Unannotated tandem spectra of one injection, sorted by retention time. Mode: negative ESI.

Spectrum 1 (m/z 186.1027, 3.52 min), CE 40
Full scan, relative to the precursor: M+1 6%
# mz, int
186.1029, 100
170.0712, 19
115.9194, 17
99.9244, 10
145.0757, 6
142.8958, 3
116.9949, 3
158.8925, 3
100.9245, 3
92.9939, 2
70.0715, 2
101.9229, 2

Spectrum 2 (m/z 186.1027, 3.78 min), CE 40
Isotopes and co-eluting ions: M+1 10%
# mz, int
186.1028, 100
170.0713, 18
115.9192, 17
145.0759, 7
116.9945, 6
99.9241, 6
158.8919, 5
142.8967, 4
61.9866, 3
70.0703, 2
92.9941, 2
127.8882, 2
113.1481, 2
183.1960, 2
101.9229, 2
111.8926, 2
111.9176, 2

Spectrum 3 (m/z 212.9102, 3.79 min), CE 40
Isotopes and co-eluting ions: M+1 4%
# mz, int
118.9228, 100
212.9105, 28
192.9900, 13
68.9941, 6
144.9897, 5
164.9960, 5
112.9844, 4
193.0081, 4
173.0011, 4
116.9942, 3
152.9944, 3
172.9851, 3
99.9241, 2

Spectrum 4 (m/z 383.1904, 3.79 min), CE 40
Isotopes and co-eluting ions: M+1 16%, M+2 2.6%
# mz, int
116.9271, 100
383.1908, 90
99.9243, 56
115.9193, 35
371.1912, 2

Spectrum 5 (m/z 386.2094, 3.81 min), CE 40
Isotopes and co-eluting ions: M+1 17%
# mz, int
116.9271, 100
386.2097, 94
99.9243, 60
115.9194, 36
101.9226, 4
199.8498, 4
118.9246, 4
230.9271, 3
100.9248, 3

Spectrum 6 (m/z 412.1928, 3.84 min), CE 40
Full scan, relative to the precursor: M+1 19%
# mz, int
99.9243, 100
116.9272, 84
115.9192, 59
386.2150, 27
283.2635, 25
412.1933, 17
382.1838, 7
199.8496, 6
175.8413, 6
383.1904, 5
90.9009, 5
344.7572, 4
70.9129, 4
75.1038, 4

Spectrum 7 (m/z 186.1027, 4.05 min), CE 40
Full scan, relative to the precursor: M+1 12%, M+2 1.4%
# mz, int
186.1028, 100
115.9191, 16
170.0714, 15
99.9240, 10
145.0758, 7
158.8919, 3
92.9940, 3
116.9942, 2
129.9032, 2
137.1585, 2

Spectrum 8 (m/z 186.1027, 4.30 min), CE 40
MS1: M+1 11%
# mz, int
186.1028, 100
170.0716, 21
115.9193, 16
99.9244, 10
158.8918, 4
145.0755, 3
142.8969, 3
61.9866, 2
144.0040, 2
100.9240, 2
70.0711, 2
58.0373, 2
57.8938, 2

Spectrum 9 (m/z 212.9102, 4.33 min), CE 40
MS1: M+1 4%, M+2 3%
# mz, int
118.9228, 100
212.9103, 22
192.9904, 6
68.9941, 5
112.9843, 5
116.9947, 4
164.9955, 3
144.9900, 2

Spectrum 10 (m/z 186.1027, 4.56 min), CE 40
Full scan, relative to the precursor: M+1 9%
# mz, int
186.1028, 100
115.9193, 22
170.0712, 19
99.9245, 15
145.0760, 4
61.9867, 4
116.9940, 3
158.8920, 3
92.9941, 3
142.8969, 2
117.9974, 2
166.9906, 2
80.8973, 2
54.0227, 2

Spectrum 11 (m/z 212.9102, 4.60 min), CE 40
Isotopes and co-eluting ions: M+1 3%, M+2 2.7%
# mz, int
118.9229, 100
212.9104, 24
192.9907, 8
68.9942, 5
144.9897, 5
112.9846, 5
173.0017, 3
164.9962, 3
172.9851, 3
193.0073, 2
116.9947, 2

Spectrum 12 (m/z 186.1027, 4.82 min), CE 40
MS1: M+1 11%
# mz, int
186.1030, 100
170.0715, 18
115.9194, 17
99.9242, 16
127.8881, 4
145.0760, 4
116.9945, 4
101.9225, 3
61.9869, 3
158.8918, 3
92.9943, 3
142.8972, 3
166.9915, 2
99.0037, 2
96.1251, 2
80.0490, 2

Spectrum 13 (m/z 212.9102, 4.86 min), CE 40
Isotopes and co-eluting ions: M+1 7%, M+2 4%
# mz, int
118.9229, 100
212.9104, 26
192.9899, 8
112.9842, 5
68.9941, 4
116.9944, 4
164.9960, 4
144.9897, 4
193.0082, 4
172.9857, 2

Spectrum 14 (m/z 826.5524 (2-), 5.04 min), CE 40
# mz, int
766.5323, 100
279.2327, 47
280.2362, 41
281.2386, 14
278.2214, 14
277.2168, 10
765.5266, 7
1386.6411, 3
168.0413, 3
924.2726, 3
141.8074, 2
400.4061, 2

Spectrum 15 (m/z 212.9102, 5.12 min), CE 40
# mz, int
118.9229, 100
212.9106, 25
192.9900, 8
68.9942, 5
112.9840, 5
116.9943, 5
164.9956, 4
152.9951, 3
193.0080, 3
144.9894, 3
173.0007, 2

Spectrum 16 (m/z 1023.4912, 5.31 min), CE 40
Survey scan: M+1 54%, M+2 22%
# mz, int
91.9300, 100
149.9357, 87
90.9320, 86
193.9259, 54
90.9222, 42
107.9250, 28
93.9456, 19
192.9285, 18
109.9404, 18
89.9241, 16
147.9198, 13
108.9329, 10
105.9191, 8
146.9218, 7
614.4022, 6
86.8888, 5
443.8728, 5
205.8953, 5
173.8429, 5
84.9857, 4

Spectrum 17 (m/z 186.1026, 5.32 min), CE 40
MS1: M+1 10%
# mz, int
186.1028, 100
170.0709, 22
145.0758, 6
142.8970, 6
158.8916, 4
99.9239, 4
97.9298, 3
116.9943, 3
92.9943, 3
87.9293, 3
70.0687, 3
165.9175, 2
98.0584, 2
62.0653, 2
98.0697, 2
126.1165, 2
59.0841, 2

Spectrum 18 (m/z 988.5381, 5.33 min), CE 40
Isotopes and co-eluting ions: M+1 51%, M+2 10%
# mz, int
115.9193, 100
158.9745, 23
116.9270, 3
99.9245, 3

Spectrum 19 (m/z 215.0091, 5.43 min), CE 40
# mz, int
215.0099, 100
144.0081, 14
194.9870, 10
166.9918, 7
116.9944, 6
128.9948, 4
195.0058, 3
126.9982, 3
147.0046, 3
68.9938, 2
175.0004, 2
172.0026, 2
99.0036, 2
54.0039, 1

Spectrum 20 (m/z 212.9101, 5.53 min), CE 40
# mz, int
118.9229, 100
212.9105, 25
192.9904, 13
68.9942, 7
164.9963, 6
144.9892, 5
112.9839, 5
173.0014, 4
116.9942, 3
152.9948, 3
172.9854, 3
193.0070, 3
197.9912, 2

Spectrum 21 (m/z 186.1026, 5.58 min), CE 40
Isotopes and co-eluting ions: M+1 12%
# mz, int
186.1028, 100
170.0713, 18
115.9192, 9
99.9243, 9
145.0757, 5
92.9943, 4
158.8919, 4
116.9942, 4
142.8968, 4
127.8878, 3
166.9913, 2
100.1374, 2
116.9275, 2
94.9418, 2

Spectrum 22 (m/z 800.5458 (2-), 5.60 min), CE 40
# mz, int
740.5256, 100
279.2327, 93
253.2177, 49
224.0692, 5
478.2949, 4
168.0420, 4
800.5388, 3
1307.4172, 3
326.3791, 2

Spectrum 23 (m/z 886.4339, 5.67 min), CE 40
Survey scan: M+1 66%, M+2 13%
# mz, int
78.9575, 100
99.9242, 41
196.8941, 39
886.4388, 33
179.8916, 31
279.2337, 28
826.3875, 17
115.9191, 16
542.1982, 14
868.4331, 13
114.9476, 11
501.1977, 10
559.4656, 10
510.2390, 10
575.5188, 9
141.9595, 9
386.7982, 9
98.9476, 8
178.8840, 8
270.7835, 8
152.9955, 8
64.9116, 7

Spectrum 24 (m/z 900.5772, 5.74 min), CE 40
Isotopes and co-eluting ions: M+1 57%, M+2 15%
# mz, int
327.2334, 100
840.5569, 81
305.2504, 69
283.2452, 29
78.9573, 26
822.2374, 16
619.1558, 12
170.8489, 12
758.2179, 12
459.0096, 11
547.6996, 11

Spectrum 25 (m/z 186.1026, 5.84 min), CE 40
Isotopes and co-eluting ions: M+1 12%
# mz, int
186.1028, 100
170.0712, 20
115.9195, 9
116.9943, 6
99.9241, 6
127.8883, 4
145.0761, 4
92.9941, 3
136.9004, 2
158.8920, 2
142.8976, 2
158.9871, 2

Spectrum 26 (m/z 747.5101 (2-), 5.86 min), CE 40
# mz, int
747.5114, 100
280.2359, 36
279.2328, 31
256.2366, 14
255.2332, 13
281.2395, 11
152.9949, 9
257.2406, 6
171.0058, 2
1267.9113, 2
1073.0510, 2
1161.7786, 1
153.9973, 1
791.3712, 1
328.1930, 1
755.3315, 1
454.6115, 1
804.8568, 1
394.3118, 1
652.6235, 1
594.1863, 1

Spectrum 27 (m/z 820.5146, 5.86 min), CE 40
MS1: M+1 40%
# mz, int
78.9576, 100
269.2485, 90
327.2344, 89
255.2349, 78
820.5226, 73
405.2421, 51
152.9945, 48
283.2425, 37
733.4864, 33
213.2003, 27
654.8347, 27
211.9842, 25
82.9583, 22
347.8031, 20
207.0244, 20

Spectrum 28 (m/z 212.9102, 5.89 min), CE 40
# mz, int
118.9229, 100
212.9106, 26
192.9905, 13
164.9959, 6
112.9842, 6
144.9897, 5
68.9943, 5
116.9945, 4
152.9951, 3
172.9849, 3
173.0000, 3

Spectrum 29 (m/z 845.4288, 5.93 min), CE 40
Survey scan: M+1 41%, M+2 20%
# mz, int
845.4315, 100
78.9575, 78
115.9196, 41
179.8914, 31
196.8943, 27
255.2336, 20
116.9275, 18
152.9950, 14
99.9241, 14
180.9000, 10
754.3925, 9
637.8766, 9
77.9607, 8
205.9402, 8
194.8743, 8

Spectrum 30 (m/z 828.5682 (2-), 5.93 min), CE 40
# mz, int
768.5480, 100
279.2325, 57
280.2364, 52
281.2393, 23
767.5409, 8
766.5441, 4
168.0418, 2
828.5660, 2

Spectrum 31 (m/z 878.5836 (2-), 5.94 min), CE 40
# mz, int
818.5640, 100
330.2527, 17
280.2371, 17
329.2495, 16
279.2342, 13
331.2552, 10
817.5589, 5
903.0633, 5
281.2398, 4
228.3426, 4
279.7213, 3

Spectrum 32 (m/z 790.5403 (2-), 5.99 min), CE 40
# mz, int
790.5407, 100
327.2331, 43
303.2325, 16
703.4761, 15
239.2382, 12
283.2416, 12
279.2317, 12
375.2340, 12
480.3126, 8
281.2475, 8
301.2189, 7
140.0095, 6
255.2337, 6
1089.8832, 6
476.0358, 6
559.2667, 5

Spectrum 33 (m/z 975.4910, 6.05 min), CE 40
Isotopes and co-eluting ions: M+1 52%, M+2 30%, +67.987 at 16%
# mz, int
149.9358, 100
91.9298, 83
90.9320, 71
193.9260, 66
90.9224, 48
107.9249, 32
68.9483, 23
109.9406, 22
192.9281, 22
93.9455, 14
147.9195, 12
146.9221, 10
304.7720, 9
520.4933, 9
454.2528, 9
576.2330, 9
476.5838, 8
753.3116, 8
164.8229, 8
153.0520, 7

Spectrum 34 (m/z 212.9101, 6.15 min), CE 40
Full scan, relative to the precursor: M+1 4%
# mz, int
118.9229, 100
212.9106, 23
192.9902, 10
68.9941, 5
164.9954, 4
112.9843, 3
144.9898, 3
116.9944, 2
173.0013, 2

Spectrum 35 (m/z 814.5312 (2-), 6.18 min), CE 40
# mz, int
814.5344, 100
328.2362, 43
327.2338, 30
306.2504, 29
305.2487, 24
329.2402, 18
754.5313, 15
307.2555, 11
284.2462, 9
279.2334, 8
1481.0864, 7
140.0098, 7
482.9701, 7
218.0358, 7
300.1481, 6
476.3675, 6
281.4065, 6
616.9675, 6
350.6692, 5

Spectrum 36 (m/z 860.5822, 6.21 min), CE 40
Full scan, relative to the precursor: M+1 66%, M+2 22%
# mz, int
800.5586, 100
327.2346, 82
78.9575, 34
490.3303, 14
733.5833, 14
461.9196, 13
176.1998, 12
283.2416, 12
162.8312, 11

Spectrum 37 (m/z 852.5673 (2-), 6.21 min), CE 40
# mz, int
792.5479, 100
255.2334, 25
328.2357, 15
256.2357, 14
327.2332, 11
791.5459, 10
329.2386, 6
257.2392, 5
790.5346, 4
279.2331, 3
480.3110, 3
481.3162, 3
304.2350, 3
284.2451, 3
283.2411, 3
333.6715, 2
274.2672, 2
849.1389, 2
1111.6093, 2
315.0242, 2
365.3837, 2
194.8840, 2

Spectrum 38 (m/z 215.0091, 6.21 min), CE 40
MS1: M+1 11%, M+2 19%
# mz, int
215.0100, 100
144.0082, 11
194.9868, 10
166.9914, 9
116.9942, 6
128.9943, 6
195.0065, 4
115.9196, 3
120.9209, 3
175.0005, 3
171.0191, 2
147.0048, 2
59.0122, 2
126.9989, 2
154.9930, 2

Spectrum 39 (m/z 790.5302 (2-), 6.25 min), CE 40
# mz, int
790.5342, 100
280.2365, 30
330.2527, 30
255.2329, 27
730.5348, 26
279.2325, 26
327.2332, 25
329.2482, 14
331.2550, 14
281.2382, 10
283.2430, 8
241.2176, 6
140.0100, 6
480.3104, 4
1117.0659, 4
703.4684, 4
242.2224, 3
449.4635, 3
239.2383, 3
727.0564, 3
729.5331, 3
196.3324, 3

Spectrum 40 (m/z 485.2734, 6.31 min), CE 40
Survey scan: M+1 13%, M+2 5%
# mz, int
116.9272, 100
115.9194, 100
485.2731, 22
99.9243, 9

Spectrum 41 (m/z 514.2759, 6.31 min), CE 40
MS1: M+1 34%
# mz, int
99.9243, 100
116.9272, 75
115.9194, 40
514.2761, 35
485.2728, 13
145.9301, 8
131.9142, 2
101.9398, 2

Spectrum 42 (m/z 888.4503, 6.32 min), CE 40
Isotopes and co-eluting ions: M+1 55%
# mz, int
78.9575, 100
196.8946, 43
888.4535, 37
99.9244, 33
179.8916, 22
870.4435, 21
279.2326, 18
828.4091, 17
115.9198, 16
152.9950, 15
542.2034, 12
329.2500, 10
567.3122, 7
141.9592, 7
259.0229, 7
114.9482, 6
507.2455, 6

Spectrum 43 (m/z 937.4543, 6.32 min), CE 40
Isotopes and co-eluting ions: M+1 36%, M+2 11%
# mz, int
78.9575, 100
579.1982, 28
196.0370, 18
629.2216, 17
845.4457, 14
155.9017, 10
270.9666, 9
535.2130, 9
279.2322, 7
252.9574, 7
288.9752, 6
140.0107, 5
787.0514, 5
635.2579, 5
282.3264, 4

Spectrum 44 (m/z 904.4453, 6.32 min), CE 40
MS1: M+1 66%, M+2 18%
# mz, int
78.9576, 100
98.9475, 66
904.4420, 52
179.8913, 47
196.8944, 46
99.9243, 27
115.9192, 25
536.3391, 14
785.8381, 14
378.3891, 13
262.0096, 12
319.0562, 11
69.0448, 10

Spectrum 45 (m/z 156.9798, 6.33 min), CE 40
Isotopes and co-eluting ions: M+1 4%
# mz, int
113.9248, 100
114.9326, 4
97.9299, 2

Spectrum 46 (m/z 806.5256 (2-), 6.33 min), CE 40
# mz, int
806.5280, 100
328.2361, 15
327.2336, 14
329.2389, 8
774.5062, 5
284.2461, 5
283.2411, 4
495.2939, 3
496.2975, 2
152.9939, 2
285.2492, 2
283.2680, 1
1339.0317, 1
122.9836, 1
376.2332, 1
255.2330, 1
1092.1709, 1
1142.6534, 1
165.9895, 1
151.1307, 1
200.1131, 1
286.8615, 1

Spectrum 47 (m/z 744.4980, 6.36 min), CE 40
# mz, int
327.2326, 100
78.9575, 49
283.2447, 34
744.5089, 31
434.2651, 21
287.9241, 11
464.3234, 10

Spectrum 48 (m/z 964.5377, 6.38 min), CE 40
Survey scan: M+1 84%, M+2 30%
# mz, int
115.9193, 100
158.9744, 31
99.9242, 3
116.9271, 2

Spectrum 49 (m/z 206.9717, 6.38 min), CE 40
# mz, int
162.9818, 100
118.9918, 67
164.8947, 58
186.9989, 28
206.9734, 26
92.9942, 24
75.0016, 23
166.9918, 21
116.9944, 19
68.9941, 6
136.9839, 6
190.7959, 5
73.0831, 4
196.9618, 4
144.9154, 4
151.0777, 4
58.9805, 4

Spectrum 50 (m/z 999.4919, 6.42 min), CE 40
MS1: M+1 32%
# mz, int
149.9357, 100
91.9301, 98
90.9320, 97
90.9222, 80
193.9247, 63
107.9250, 41
93.9456, 25
109.9407, 25
89.9241, 22
192.9292, 19
994.7278, 17
147.9200, 17
318.8979, 16
375.7043, 16
146.9225, 16
148.9893, 14
908.1295, 14

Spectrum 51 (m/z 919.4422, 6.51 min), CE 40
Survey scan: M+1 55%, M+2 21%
# mz, int
78.9574, 100
563.2096, 42
112.9840, 26
827.4397, 25
519.2141, 12
461.2881, 11
270.9673, 9
600.7991, 9
140.0100, 9
262.1596, 8
139.9065, 8
254.7425, 8
252.9556, 8
187.8900, 7
196.0378, 7
147.9910, 6

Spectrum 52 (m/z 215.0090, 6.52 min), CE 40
# mz, int
215.0099, 100
144.0080, 12
194.9868, 8
166.9915, 7
195.0063, 5
116.9942, 4
128.9940, 4
174.9995, 3
171.0193, 2
92.9939, 2
154.9948, 2
161.0560, 2
167.0110, 2
134.1621, 2
102.0849, 2

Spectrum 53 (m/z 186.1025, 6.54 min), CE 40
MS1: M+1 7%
# mz, int
186.1029, 100
170.0714, 23
116.9940, 8
142.8973, 6
145.0752, 6
158.8921, 5
92.9941, 5
97.9299, 4
98.0103, 4
57.9766, 3

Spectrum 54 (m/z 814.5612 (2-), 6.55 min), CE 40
# mz, int
754.5406, 100
279.2327, 85
267.2332, 39
264.0146, 5
1030.5289, 4
126.7785, 4
196.8417, 4
213.8022, 4
166.2014, 4

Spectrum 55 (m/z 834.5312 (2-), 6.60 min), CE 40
# mz, int
283.2643, 100
747.4984, 84
152.9946, 52
834.5316, 43
419.2580, 29
437.2697, 9
327.2336, 8
774.5474, 7
463.2251, 5
619.6379, 2

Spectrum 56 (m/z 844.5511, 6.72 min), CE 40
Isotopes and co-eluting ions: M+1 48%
# mz, int
844.5484, 100
283.2653, 62
419.2581, 54
327.2337, 54
78.9575, 46
152.9943, 29
172.7853, 12

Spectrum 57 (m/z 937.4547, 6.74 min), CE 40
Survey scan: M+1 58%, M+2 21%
# mz, int
78.9574, 100
581.2166, 47
937.4574, 15
152.9941, 12
139.9069, 11
283.2642, 11
187.8921, 9
155.9021, 7
185.8870, 7
227.9248, 6
806.4423, 6
158.0444, 5
257.2965, 5
89.0467, 5

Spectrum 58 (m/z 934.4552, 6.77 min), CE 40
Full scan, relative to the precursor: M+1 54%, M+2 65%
# mz, int
196.8944, 100
78.9574, 76
830.4241, 44
179.8914, 25
283.2647, 25
99.9244, 20
141.9587, 13
180.8993, 13
152.9946, 12
98.9477, 9
847.4305, 8
924.6464, 7
419.2562, 7
544.2177, 7
859.6613, 7
652.4377, 6
911.9078, 6
111.9372, 6
245.1357, 6
771.5988, 6
349.3391, 6
87.9732, 5

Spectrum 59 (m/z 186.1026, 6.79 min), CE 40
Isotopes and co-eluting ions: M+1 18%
# mz, int
186.1028, 100
170.0715, 19
145.0758, 6
142.8965, 5
116.9943, 4
166.9912, 4
99.9246, 4
92.9945, 3
174.7888, 2
55.0370, 2

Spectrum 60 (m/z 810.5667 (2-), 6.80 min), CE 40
# mz, int
750.5454, 100
301.2170, 27
466.3312, 10
279.2339, 10
723.5040, 4
257.2278, 4
448.3184, 3
168.0424, 2
1142.2438, 2
1071.8882, 2
676.4060, 2
653.7676, 2

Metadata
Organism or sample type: Mus musculus
Acquired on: Thermo Q Exactive Plus Orbitrap
Genotype: Fgf21 floxed control (wild type)
Treatment: sham surgery (control)
Method: negative ion mode, reversed phase C18
Material: heart
Time: 2 weeks post-surgery
Run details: sample source: Heart
Project: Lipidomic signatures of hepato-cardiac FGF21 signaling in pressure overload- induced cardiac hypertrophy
